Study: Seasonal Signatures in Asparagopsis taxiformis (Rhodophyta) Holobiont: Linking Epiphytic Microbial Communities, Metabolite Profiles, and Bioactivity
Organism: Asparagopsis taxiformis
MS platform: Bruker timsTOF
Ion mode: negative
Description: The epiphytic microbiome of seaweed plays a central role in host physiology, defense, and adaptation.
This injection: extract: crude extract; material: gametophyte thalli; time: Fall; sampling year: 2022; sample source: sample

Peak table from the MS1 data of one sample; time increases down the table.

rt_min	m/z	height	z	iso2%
1.32	404.7250	1.3e3	-	-
1.40	162.9120	3.4e3	-	-
1.43	531.6294	1.7e3	-	-
1.43	214.8354	1.1e3	-	-
1.55	218.8313	1.4e3	-	-
1.58	166.8977	1.6e3	-	-
1.71	444.6441	2.0e3	-	-
1.76	244.9322	2.1e3	-	-
1.85	280.9052	1.3e3	-	-
1.88	214.8356	1.2e3	-	-
1.90	172.8834	1.7e3	-	-
2.02	328.8791	1.3e3	-	-
2.11	246.9305	1.3e3	-	-
2.12	214.8353	1.6e3	-	-
2.16	218.8313	1.7e3	-	-
2.21	118.9534	1.2e3	-	-
2.24	296.7420	1.7e3	-	-
2.26	204.8651	2.1e3	-	-
2.43	203.0236	1.4e3	-	-
2.47	176.9363	2.5e3	-	-
2.48	324.7278	2.8e3	-	-
2.52	356.7184	2.7e3	-	-
2.57	156.9435	1.4e3	-	-
2.60	202.0275	1.3e3	-	-
2.64	246.9302	1.4e3	-	-
2.72	354.7207	2.1e3	-	-
2.77	156.9434	1.5e3	-	-
2.79	358.7164	1.3e3	-	-
3.39	248.8150	2.6e3	-	-
3.46	250.8126	1.9e3	-	-
3.51	218.8311	1.1e3	-	-
3.79	246.9299	1.9e3	-	-
3.79	306.8977	1.4e3	-	-
3.80	140.9783	1.3e3	-	-
3.82	356.7408	1.3e3	-	-
3.91	194.9057	1.2e3	-	-
3.92	360.7368	3.4e3	-	-
3.96	190.8988	1.5e3	-	-
3.97	192.8966	1.4e3	-	-
3.99	264.9259	1.3e3	-	-
4.01	372.8234	3.1e3	-	-
4.04	144.9756	1.1e3	-	-
4.15	116.9508	1.2e3	-	-
4.15	356.7413	1.2e3	-	-
4.16	358.7390	3.1e3	-	-
4.16	194.9059	1.2e3	-	-
4.18	118.8907	2.6e3	-	-
4.18	156.9434	1.8e3	-	-
4.21	306.8982	1.4e3	-	-
4.21	262.9076	1.1e3	-	-
4.28	244.9065	1.2e3	-	-
4.30	420.1878	3.2e3	-	-
4.37	394.8514	3.4e3	-	-
4.37	144.9757	1.4e3	-	-
4.45	144.9652	1.6e3	-	-
4.49	434.8445	2.2e3	-	-
4.49	216.8336	1.2e3	-	-
4.51	500.8153	1.4e3	-	-
4.52	510.5876	2.1e3	-	-
4.54	508.5897	2.6e3	-	-
4.57	328.8801	3.3e3	-	-
4.57	144.9757	1.4e3	-	-
4.57	118.8906	1.3e3	-	-
4.59	224.8774	1.2e3	-	-
4.64	182.9889	1.4e3	-	-
4.64	194.9061	1.3e3	-	-
4.66	500.8154	1.4e3	-	-
4.68	416.8419	1.2e3	-	-
4.71	238.8853	3.3e3	-	-
4.73	179.0351	2.3e3	-	-
4.73	204.9713	1.2e3	-	-
4.78	280.8283	2.3e3	-	-
4.78	364.7495	1.5e3	-	-
4.80	242.1767	3.6e3	-	-
4.81	366.7471	1.5e3	-	-
4.83	338.7525	1.4e3	-	-
4.83	162.9016	1.3e3	-	-
4.85	170.8454	1.3e3	-	-
4.85	286.8130	1.3e3	-	-
4.90	410.8552	1.2e3	-	-
4.92	156.0666	1.8e3	-	-
4.92	206.9263	1.3e3	-	-
4.95	182.9890	1.4e3	-	-
4.97	194.9061	1.3e3	-	-
4.97	500.8158	1.3e3	-	-
4.99	178.0514	2.4e3	-	-
5.04	402.8331	1.6e3	-	-
5.07	284.8150	1.5e3	-	-
5.09	300.7915	2.6e3	-	-
5.11	506.8324	1.3e3	-	-
5.12	460.6335	2.9e3	-	-
5.12	301.0525	1.5e3	-	-
5.12	276.7994	1.2e3	-	-
5.16	299.0452	1.7e3	-	-
5.16	124.9244	1.5e3	-	-
5.18	138.9403	3.1e3	-	-
5.18	418.7187	2.5e3	-	-
5.18	140.9380	2.3e3	-	-
5.18	276.7517	2.0e3	-	-
5.18	274.7538	1.9e3	-	-
5.18	118.9115	1.5e3	-	-
5.18	416.8423	1.4e3	-	-
5.20	158.9490	2.9e3	-	-
5.20	221.0673	2.8e3	-	-
5.20	332.7194	1.9e3	-	-
5.22	240.0791	2.6e3	-	-
5.22	136.8777	1.2e3	-	-
5.24	284.7420	2.3e3	-	-
5.25	288.7383	2.6e3	-	-
5.25	408.6898	2.0e3	-	-
5.25	164.8994	1.3e3	-	-
5.27	254.7498	3.2e3	-	-
5.27	162.9015	1.6e3	-	-
5.27	241.0754	1.4e3	-	-
5.30	248.7561	3.0e3	-	-
5.30	396.7230	2.9e3	-	-
5.30	392.7265	2.8e3	-	-
5.30	236.7558	2.7e3	-	-
5.30	242.7498	2.6e3	-	-
5.30	498.5797	2.3e3	-	-
5.30	434.6290	2.2e3	-	-
5.30	194.8042	2.1e3	-	-
5.30	508.5730	2.1e3	-	-
5.30	138.8753	1.9e3	-	-
5.32	333.1460	2.5e3	-	-
5.37	290.8075	3.6e3	-	-
5.37	261.0598	2.8e3	-	-
5.39	538.5453	2.4e3	-	-
5.39	540.5432	2.2e3	-	-
5.39	315.1350	1.6e3	-	-
5.42	546.1125	2.0e3	-	-
5.42	331.1301	1.5e3	-	-
5.44	480.1749	2.1e3	-	-
5.48	461.1152	2.3e3	-	-
5.60	221.0856	1.9e3	-	-
5.60	156.9432	1.8e3	-	-
5.62	686.4986	2.7e3	-	-
5.62	692.4926	2.6e3	-	-
5.62	144.9647	1.6e3	-	-
5.62	182.9889	1.6e3	-	-
5.65	332.8716	2.4e3	-	-
5.65	290.8788	2.1e3	-	-
5.65	330.8740	2.0e3	-	-
5.65	334.8697	1.2e3	-	-
5.69	240.8333	1.4e3	-	-
5.69	330.8406	1.1e3	-	-
5.70	480.7477	2.2e3	-	-
5.70	120.9094	1.4e3	-	-
5.70	246.9306	1.4e3	-	-
5.74	270.9429	1.3e3	-	-
5.74	310.9354	1.1e3	-	-
5.76	458.6561	2.0e3	-	-
5.76	164.8994	1.4e3	-	-
5.78	530.6810	1.9e3	-	-
5.80	468.6579	2.1e3	-	-
5.81	431.0475	1.4e3	-	-
5.81	500.8155	1.4e3	-	-
5.83	216.8333	1.5e3	-	-
5.85	246.9300	1.7e3	-	-
5.86	100.9858	2.8e3	-	-
5.86	720.4187	2.6e3	-	-
5.86	722.4170	2.4e3	-	-
5.90	676.4695	1.8e3	-	-
5.92	156.9435	1.4e3	-	-
5.94	310.8782	2.3e3	-	-
5.94	144.9653	1.3e3	-	-
5.95	440.8607	3.4e3	-	-
5.95	350.8708	2.5e3	-	-
5.97	162.9013	1.5e3	-	-
5.99	506.8327	2.3e3	-	-
6.01	138.9405	2.1e3	-	-
6.01	262.9335	1.4e3	-	-
6.04	324.7689	3.4e3	-	-
6.06	532.5484	3.5e3	-	-
6.09	208.8831	3.5e3	-	-
6.09	376.7092	3.1e3	-	-
6.09	224.8770	2.4e3	-	-
6.09	456.8356	1.7e3	-	-
6.09	260.9366	1.6e3	-	-
6.12	330.7441	3.6e3	-	-
6.12	209.1548	2.6e3	-	-
6.12	166.9575	1.9e3	-	-
6.12	218.9315	1.7e3	-	-
6.12	204.9710	1.4e3	-	-
6.15	228.8134	3.2e3	-	-
6.19	277.1817	2.9e3	-	-
6.21	242.8310	3.2e3	-	-
6.21	118.9114	1.6e3	-	-
6.24	238.8352	3.2e3	-	-
6.28	352.2124	3.4e3	-	-
6.28	248.8150	1.6e3	-	-
6.32	364.7171	2.7e3	-	-
6.32	292.7650	2.2e3	-	-
6.34	223.0286	2.4e3	-	-
6.34	117.9287	1.8e3	-	-
6.34	418.6614	1.6e3	-	-
6.36	244.9061	2.5e3	-	-
6.36	259.1918	2.3e3	-	-
6.36	144.9756	1.6e3	-	-
6.39	204.9135	3.2e3	-	-
6.39	456.8344	1.3e3	-	-
6.39	352.8632	1.2e3	-	-
6.41	310.9350	1.4e3	-	-
6.41	312.8229	1.2e3	-	-
6.43	294.7628	2.3e3	-	-
6.43	241.2175	1.7e3	-	-
6.46	103.0039	2.5e3	-	-
6.46	258.9801	2.3e3	-	-
6.46	256.9826	1.8e3	-	-
6.46	216.8332	1.3e3	-	-
6.48	162.9603	3.0e3	-	-
6.50	136.8774	1.3e3	-	-
6.51	188.9056	2.2e3	-	-
6.53	230.8112	2.6e3	-	-
6.53	416.8426	2.3e3	-	-
6.56	271.2279	2.2e3	-	-
6.58	527.2538	2.1e3	-	-
6.61	204.9708	1.4e3	-	-
6.63	589.0321	2.4e3	-	-
6.66	380.7174	2.8e3	-	-
6.66	421.1428	2.7e3	-	-
6.68	440.6807	2.1e3	-	-
6.68	444.6766	1.8e3	-	-
6.72	310.9357	1.2e3	-	-
6.76	188.9056	2.1e3	-	-
6.76	506.8333	2.0e3	-	-
6.79	269.1335	2.9e3	-	-
6.79	184.8230	1.4e3	-	-
6.81	284.7423	1.2e3	-	-
6.83	376.9068	1.2e3	-	-
6.84	416.8428	1.9e3	-	-
6.86	246.8985	1.6e3	-	-
6.86	394.8518	1.4e3	-	-
6.88	140.9783	3.1e3	-	-
6.88	563.2704	1.9e3	-	-
6.88	352.8642	1.2e3	-	-
6.88	471.1413	1.1e3	-	-
6.90	166.9575	2.1e3	-	-
6.90	541.2894	2.0e3	-	-
6.90	271.1412	1.8e3	-	-
6.92	247.1707	1.6e3	-	-
6.94	180.8273	1.6e3	-	-
6.94	144.9648	1.4e3	-	-
6.94	138.8753	1.2e3	-	-
6.95	597.7916	3.6e3	-	-
7.00	659.2697	2.9e3	-	-
7.02	274.1819	1.7e3	-	-
7.02	752.9039	1.4e3	-	-
7.02	515.7831	1.3e3	-	-
7.04	464.7295	2.4e3	-	-
7.04	288.7795	1.1e3	-	-
7.06	460.7351	2.6e3	-	-
7.06	419.1069	2.6e3	-	-
7.06	297.2436	1.5e3	-	-
7.12	620.6729	2.9e3	-	-
7.12	618.6748	2.9e3	-	-
7.12	180.8271	1.7e3	-	-
7.12	184.8231	1.5e3	-	-
7.12	138.8752	1.4e3	-	-
7.14	467.1074	1.8e3	-	-
7.14	616.6771	1.7e3	-	-
7.16	328.8808	2.2e3	-	-
7.16	397.2269	2.2e3	-	-
7.16	166.9575	1.5e3	-	-
7.19	714.9293	1.4e3	-	-
7.21	128.9329	2.7e3	-	-
7.23	421.2268	2.3e3	-	-
7.23	246.8985	1.7e3	-	-
7.23	416.8418	1.4e3	-	-
7.23	438.8130	1.2e3	-	-
7.25	319.2312	2.8e3	-	-
7.25	124.9242	1.3e3	-	-
7.28	518.7398	1.2e3	-	-
7.30	126.9360	3.2e3	-	-
7.30	295.2281	1.6e3	-	-
7.30	506.8322	1.2e3	-	-
7.35	520.7374	1.6e3	-	-
7.37	114.9263	3.5e3	-	-
7.37	485.2824	2.7e3	-	-
7.37	371.9448	2.5e3	-	-
7.39	372.9431	3.3e3	-	-
7.39	697.3402	2.5e3	-	-
7.42	596.9980	2.9e3	-	-
7.46	246.8988	1.4e3	-	-
7.47	583.3170	2.4e3	-	-
7.47	688.9232	1.8e3	-	-
7.49	628.9803	3.0e3	-	-
7.49	469.1229	1.9e3	-	-
7.51	764.9222	2.5e3	-	-
7.51	457.7413	2.4e3	-	-
7.51	734.9109	1.8e3	-	-
7.53	501.3917	1.5e3	-	-
7.54	287.2232	3.1e3	-	-
7.61	381.2314	3.3e3	-	-
7.63	184.8638	1.7e3	-	-
7.65	350.8708	1.5e3	-	-
7.68	621.2203	2.4e3	-	-
7.72	554.3466	1.6e3	-	-
7.72	230.8112	1.2e3	-	-
7.74	753.3285	2.5e3	-	-
7.74	321.2113	2.1e3	-	-
7.76	368.3167	2.7e3	-	-
7.76	896.7833	2.0e3	-	-
7.76	290.7759	1.9e3	-	-
7.83	263.1656	3.1e3	-	-
7.84	299.2594	3.3e3	-	-
7.84	447.1373	1.4e3	-	-
7.86	172.8431	1.3e3	-	-
7.91	246.8983	1.5e3	-	-
8.04	489.1907	1.5e3	-	-
8.08	188.9055	1.4e3	-	-
8.09	433.1227	2.4e3	-	-
8.09	485.7722	1.5e3	-	-
8.11	100.9859	1.5e3	-	-
8.15	449.2224	1.8e3	-	-
8.22	140.9781	1.4e3	-	-
8.25	443.1419	2.0e3	-	-
8.27	732.8944	1.4e3	-	-
8.34	485.0733	1.4e3	-	-
8.36	571.8467	1.8e3	-	-
8.38	639.0230	2.2e3	-	-
8.40	188.9056	1.2e3	-	-
8.42	438.8189	2.9e3	-	-
8.42	436.8220	2.4e3	-	-
8.42	499.7882	1.4e3	-	-
8.44	361.2335	3.3e3	-	-
8.46	489.2689	1.6e3	-	-
8.50	184.8637	1.8e3	-	-
8.55	626.9625	3.0e3	-	-
8.55	660.9414	2.7e3	-	-
8.55	662.9385	2.2e3	-	-
8.57	343.2679	1.8e3	-	-
8.61	469.2384	1.6e3	-	-
8.61	236.1059	1.1e3	-	-
8.62	545.3888	2.2e3	-	-
8.64	429.2475	3.4e3	-	-
8.64	427.3795	2.6e3	-	-
8.64	585.8616	1.7e3	-	-
8.64	134.9732	1.6e3	-	-
8.66	365.2186	1.2e3	-	-
8.68	766.9190	1.7e3	-	-
8.68	154.9474	1.2e3	-	-
8.70	871.4901	1.7e3	-	-
8.70	214.8352	1.2e3	-	-
8.73	856.4967	1.8e3	-	-
8.75	465.2250	1.4e3	-	-
8.84	114.9342	1.2e3	-	-
8.86	428.3385	3.2e3	-	-
8.91	271.2284	2.4e3	-	-
8.91	172.9582	1.5e3	-	-
8.93	715.4282	2.5e3	-	-
8.93	236.1057	1.2e3	-	-
8.98	313.1923	3.2e3	-	-
8.98	345.0729	3.1e3	-	-
8.98	621.4053	2.8e3	-	-
8.98	367.1628	1.6e3	-	-
9.01	855.4935	3.4e3	-	-
9.01	527.8191	2.4e3	-	-
9.01	677.2752	2.1e3	-	-
9.01	411.1699	2.0e3	-	-
9.03	761.4512	3.3e3	-	-
9.03	383.1750	1.3e3	-	-
9.03	357.3195	1.2e3	-	-
9.06	947.3247	1.7e3	-	-
9.08	487.1927	1.8e3	-	-
9.11	489.1902	1.9e3	-	-
9.11	419.1525	1.3e3	-	-
9.14	130.9445	1.8e3	-	-
9.14	154.9477	1.8e3	-	-
9.14	447.2387	1.8e3	-	-
9.16	621.0147	3.2e3	-	-
9.16	186.9263	3.1e3	-	-
9.16	196.8428	1.6e3	-	-
9.20	349.2375	2.4e3	-	-
9.23	305.0037	1.2e3	-	-
9.25	476.2759	3.4e3	-	-
9.25	541.8347	2.2e3	-	-
9.25	602.4468	1.7e3	-	-
9.25	456.2710	1.6e3	-	-
9.25	556.3012	1.5e3	-	-
9.25	299.0448	1.2e3	-	-
9.28	682.3328	1.6e3	-	-
9.31	599.5445	2.8e3	-	-
9.31	496.2820	2.7e3	-	-
9.31	572.4355	2.2e3	-	-
9.31	332.2955	1.3e3	-	-
9.35	912.7957	2.6e3	-	-
9.35	678.2773	1.6e3	-	-
9.35	530.4669	1.4e3	-	-
9.38	455.2717	3.4e3	-	-
9.38	679.2760	1.4e3	-	-
9.38	435.2975	1.2e3	-	-
9.40	665.4401	3.2e3	-	-
9.40	668.3178	2.4e3	-	-
9.43	136.8918	2.8e3	-	-
9.58	603.4313	2.3e3	-	-
9.58	555.8512	2.0e3	-	-
9.61	470.9689	2.5e3	-	-
9.61	669.3374	1.8e3	-	-
9.67	927.3460	3.0e3	-	-
